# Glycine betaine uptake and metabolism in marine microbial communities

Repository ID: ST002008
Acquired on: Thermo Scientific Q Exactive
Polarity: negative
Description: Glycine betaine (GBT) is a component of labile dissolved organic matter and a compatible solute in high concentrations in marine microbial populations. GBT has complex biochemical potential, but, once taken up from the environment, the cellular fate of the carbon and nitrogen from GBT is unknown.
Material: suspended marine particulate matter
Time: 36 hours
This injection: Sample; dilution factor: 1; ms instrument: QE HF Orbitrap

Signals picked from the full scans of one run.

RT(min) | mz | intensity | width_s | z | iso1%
0.08 | 69.0082 | 7.5e5 | 6 | - | -
0.08 | 98.0236 | 6.3e5 | 12 | - | -
0.08 | 99.0188 | 5.7e5 | 8 | - | -
0.08 | 137.0347 | 5.7e5 | 4 | - | -
0.08 | 72.9919 | 5.2e5 | 7 | - | -
0.08 | 96.9687 | 5.1e5 | 6 | - | -
0.08 | 96.0079 | 4.8e5 | 10 | - | -
0.08 | 87.0076 | 3.9e5 | 8 | - | -
0.08 | 84.0191 | 3.2e5 | 5 | - | -
0.08 | 94.0286 | 3.0e5 | 9 | - | -
0.08 | 138.0300 | 2.4e5 | 6 | - | -
0.08 | 140.0456 | 2.3e5 | 6 | - | -
0.08 | 110.0236 | 1.9e5 | 5 | - | -
0.08 | 84.9500 | 1.9e5 | 4 | - | -
0.08 | 154.0614 | 1.5e5 | 6 | - | -
0.08 | 165.0406 | 8.5e4 | 4 | - | -
0.08 | 113.0233 | 7.6e4 | 4 | - | -
0.12 | 96.9589 | 7.6e5 | 5 | - | -
0.12 | 162.8927 | 5.5e5 | 6 | - | -
0.12 | 115.0026 | 4.3e5 | 14 | - | -
0.12 | 159.8932 | 3.4e5 | 7 | - | -
0.12 | 156.8940 | 3.3e5 | 6 | - | -
0.12 | 88.0028 | 2.4e5 | 8 | - | -
0.13 | 112.9846 | 2.0e5 | 18 | - | -
0.15 | 116.0244 | 6.9e5 | 5 | - | -
0.15 | 172.0622 | 6.8e5 | 4 | - | -
0.15 | 89.0133 | 5.9e5 | 6 | - | -
0.15 | 173.0825 | 5.7e5 | 4 | - | -
0.15 | 146.0715 | 5.5e5 | 4 | - | -
0.15 | 61.0173 | 4.9e5 | 7 | - | -
0.15 | 96.0556 | 4.8e5 | 4 | - | -
0.15 | 183.0669 | 3.9e5 | 6 | - | -
0.15 | 134.0714 | 3.9e5 | 5 | - | -
0.15 | 112.9982 | 3.0e5 | 17 | - | -
0.15 | 74.0235 | 2.9e5 | 15 | - | -
0.15 | 165.0775 | 2.6e5 | 6 | - | -
0.15 | 107.0370 | 2.5e5 | 22 | - | -
0.15 | 146.9651 | 2.4e5 | 9 | - | -
0.15 | 169.0512 | 2.1e5 | 3 | - | -
0.15 | 100.0029 | 2.0e5 | 21 | - | -
